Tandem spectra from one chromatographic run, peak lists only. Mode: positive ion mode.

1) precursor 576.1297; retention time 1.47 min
- ++++ [above 60% of base peak]: 236.0241, 254.0339, 415.0829
- +++ [25-60%]: 192.0340, 210.0426, 218.0135, 272.0435, 327.1011, 397.0707, 416.0832
- ++ [5-25%]: 105.0329, 130.0497, 174.0230, 228.0545, 229.0615, 237.0253, 255.0392, 265.1187, 309.0903, 345.1165, 353.0779, 371.0875

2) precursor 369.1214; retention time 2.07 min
- ++++ [above 60% of base peak]: 177.0536
- +++ [25-60%]: 145.0282
- ++ [5-25%]: 117.0328, 130.0649, 146.0308, 149.0571, 176.0706, 177.1013, 178.0556, 193.0480, 194.0801
- + [below 5%]: 81.0335, 195.0642, 195.1098

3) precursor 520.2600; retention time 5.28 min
- ++++ [above 60% of base peak]: 343.2244
- +++ [25-60%]: 344.2271
- ++ [5-25%]: 161.1324, 325.2151, 341.2033
- + [below 5%]: 133.1009, 163.1484, 517.2407

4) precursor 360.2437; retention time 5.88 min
- ++++ [above 60% of base peak]: 360.2421
- ++ [5-25%]: 105.0353

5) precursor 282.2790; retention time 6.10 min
- ++++ [above 60% of base peak]: 223.1328
- ++ [5-25%]: 135.0446, 153.0542, 167.0704, 209.1154, 224.1371

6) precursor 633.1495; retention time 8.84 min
- ++++ [above 60% of base peak]: 633.1492
- ++ [5-25%]: 223.0624, 301.0602, 355.0699, 356.0707, 357.0677
- + [below 5%]: 73.0471, 224.0613, 225.0457, 226.0430, 227.0424, 281.0504, 283.0505, 285.0098, 286.0107, 287.0071, 299.0634, 300.0633, 358.0684, 359.0280, 361.0276, 373.0984

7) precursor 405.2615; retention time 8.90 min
- ++++ [above 60% of base peak]: 405.2622
- ++ [5-25%]: 405.1830

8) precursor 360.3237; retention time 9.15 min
- ++++ [above 60% of base peak]: 360.3252

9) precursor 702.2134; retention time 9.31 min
- ++++ [above 60% of base peak]: 355.0702
- +++ [25-60%]: 223.0634, 285.0098, 299.0620, 356.0701, 359.0280
- ++ [5-25%]: 73.0468, 224.0654, 225.0428, 266.9980, 281.0509, 286.0093, 297.0826, 300.0614, 341.0175, 357.0677, 360.0295, 361.0274, 371.1015, 429.0887, 430.0876, 445.1193

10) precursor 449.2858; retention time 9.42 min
- ++++ [above 60% of base peak]: 449.2881
- ++ [5-25%]: 133.0867, 447.2672

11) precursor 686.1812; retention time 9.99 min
- ++++ [above 60% of base peak]: 223.0627, 299.0628, 355.0689
- +++ [25-60%]: 225.0466, 285.0120, 300.0638, 356.0713
- ++ [5-25%]: 123.0415, 181.0848, 224.0611, 281.0498, 297.0836, 298.0845, 301.0619, 303.0173, 341.0183, 357.0695, 359.0289, 371.1011, 429.0867, 430.0904, 683.6317

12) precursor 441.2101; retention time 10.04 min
- ++++ [above 60% of base peak]: 123.0408, 179.0679, 197.0768, 223.0951
- +++ [25-60%]: 121.0634, 133.0848, 137.0575, 165.0918, 177.0900, 179.1018, 183.0598, 193.0865, 207.1024, 209.0777, 221.1156, 235.1302, 237.1089, 307.1485, 309.1670, 351.1844, 381.1906, 439.2115

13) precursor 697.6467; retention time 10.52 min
- ++++ [above 60% of base peak]: 697.6448
- ++ [5-25%]: 114.0653, 133.0846, 137.0580, 195.1009, 197.0769, 209.0753, 237.1060, 267.1169, 341.1617, 381.1941
- + [below 5%]: 205.0789, 293.1338, 351.1371

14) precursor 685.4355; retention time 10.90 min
- ++++ [above 60% of base peak]: 685.4365

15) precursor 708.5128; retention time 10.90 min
- ++++ [above 60% of base peak]: 495.2660, 551.3295, 607.3925, 663.4548
- +++ [25-60%]: 552.3326, 608.3944, 664.4592
- ++ [5-25%]: 439.2045, 496.2709, 553.3370, 609.3988, 665.4617, 708.5117
- + [below 5%]: 440.2085

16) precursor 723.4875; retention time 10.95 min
- ++++ [above 60% of base peak]: 685.4361
- +++ [25-60%]: 686.4410
- ++ [5-25%]: 495.2663, 496.2701, 551.3292, 552.3323, 607.3912, 608.3965, 663.4548, 664.4578
- + [below 5%]: 439.2029

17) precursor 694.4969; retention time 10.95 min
- ++++ [above 60% of base peak]: 495.2650, 551.3293, 607.3872, 663.4551
- +++ [25-60%]: 496.2705, 552.3317, 608.3956, 664.4583
- ++ [5-25%]: 123.0415, 181.0834, 223.0991, 237.1087, 255.1174, 329.1654, 439.1999, 497.2784, 609.3992

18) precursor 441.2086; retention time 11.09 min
- ++++ [above 60% of base peak]: 123.0420
- +++ [25-60%]: 121.0631, 133.0853, 137.0587, 179.0691, 181.0820, 197.0786, 209.0811, 237.1082, 239.0905, 255.1219, 277.2153, 295.1575
- ++ [5-25%]: 177.0875, 183.0646, 238.1096

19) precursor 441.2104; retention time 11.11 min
- ++++ [above 60% of base peak]: 121.0623, 123.0424, 193.0841, 195.0986, 209.0801, 237.1098, 251.1243
- +++ [25-60%]: 133.0892, 137.0578, 165.0533, 167.0657, 177.0882, 179.0688, 181.0854, 197.0785, 221.1183, 235.1310, 239.0852, 267.1178, 295.1530, 439.2379, 441.2090

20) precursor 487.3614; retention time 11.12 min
- ++++ [above 60% of base peak]: 487.3608
- ++ [5-25%]: 123.0385, 137.0576, 179.1060, 181.0841, 209.0817
- + [below 5%]: 305.1332

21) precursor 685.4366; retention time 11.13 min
- ++++ [above 60% of base peak]: 685.4365
- ++ [5-25%]: 123.0419, 295.1479, 683.5978
- + [below 5%]: 121.0620, 163.0724, 165.0538, 181.0825, 182.0874, 193.0833, 197.0791, 209.0807, 223.0939, 235.1282, 237.1135, 251.1272, 305.1443, 323.1164, 329.1599, 341.1565, 423.2476, 683.3588

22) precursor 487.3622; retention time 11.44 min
- ++++ [above 60% of base peak]: 487.3612
- ++ [5-25%]: 137.0589, 179.1019, 193.0824, 223.0957, 255.1181
- + [below 5%]: 209.0777

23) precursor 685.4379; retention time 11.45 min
- ++++ [above 60% of base peak]: 685.4361
- +++ [25-60%]: 683.6296
- ++ [5-25%]: 123.0408, 137.0562, 209.0799, 211.0933, 221.1139, 237.1095, 251.0896, 267.1178, 683.3494, 683.5854

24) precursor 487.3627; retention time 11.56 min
- ++++ [above 60% of base peak]: 487.3626
- ++ [5-25%]: 123.0407, 133.0866, 197.0803, 211.0944

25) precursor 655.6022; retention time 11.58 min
- ++++ [above 60% of base peak]: 655.6027
- + [below 5%]: 89.0625, 113.0593, 121.0625, 123.0414, 181.0820, 195.1013, 209.0741, 225.0729, 239.0819, 295.1247, 295.1495, 311.1440, 323.1540, 325.1613, 341.1616, 345.1631, 653.3246, 653.3784

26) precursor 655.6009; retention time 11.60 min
- ++++ [above 60% of base peak]: 655.6014
- ++ [5-25%]: 123.0411, 295.1467
- + [below 5%]: 133.0883, 178.0960, 179.0678, 193.0834, 195.1005, 197.0797, 223.0949, 237.1083, 251.1261, 253.1070, 265.1078, 279.1581, 309.1631, 337.1633, 653.3530

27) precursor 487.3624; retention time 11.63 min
- ++++ [above 60% of base peak]: 487.3622
- ++ [5-25%]: 123.0387, 125.0206, 181.0833, 209.0823, 223.0931
- + [below 5%]: 165.0546, 193.0850, 255.1206, 485.2529

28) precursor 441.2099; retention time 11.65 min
- ++++ [above 60% of base peak]: 123.0420, 181.0821, 295.1535
- +++ [25-60%]: 89.0592, 121.0639, 137.0587, 165.0574, 193.0831, 195.0995, 197.0806, 209.0791, 233.1937, 237.1102, 253.1365, 267.1242, 311.1459, 315.1847, 351.1776

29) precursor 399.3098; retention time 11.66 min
- ++++ [above 60% of base peak]: 399.3092
- ++ [5-25%]: 121.0626, 123.0401, 197.0798, 207.1010, 209.0828, 397.1883, 397.2240

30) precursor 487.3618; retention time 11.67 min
- ++++ [above 60% of base peak]: 487.3625
- ++ [5-25%]: 123.0405, 255.1227
- + [below 5%]: 211.0958

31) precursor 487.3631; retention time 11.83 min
- ++++ [above 60% of base peak]: 487.3640
- ++ [5-25%]: 123.0419, 137.0607, 147.0779, 197.0807, 209.0812, 223.0971, 265.1071, 295.1573, 485.2690
- + [below 5%]: 139.0724, 233.1891

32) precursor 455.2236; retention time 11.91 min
- ++++ [above 60% of base peak]: 209.0785
- +++ [25-60%]: 123.0426, 137.0584, 179.1047, 181.0897, 193.0849, 195.0988, 197.0833, 223.0961, 237.1095, 239.0881, 251.1214, 253.1086, 265.1033, 293.1327, 295.1513, 321.1678, 455.2294

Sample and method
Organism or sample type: Homo sapiens
MS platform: maXis
This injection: treatment: storage in freezer for 3 months; material: urine
Title: Urine Storage Study 5.16.22
Accession: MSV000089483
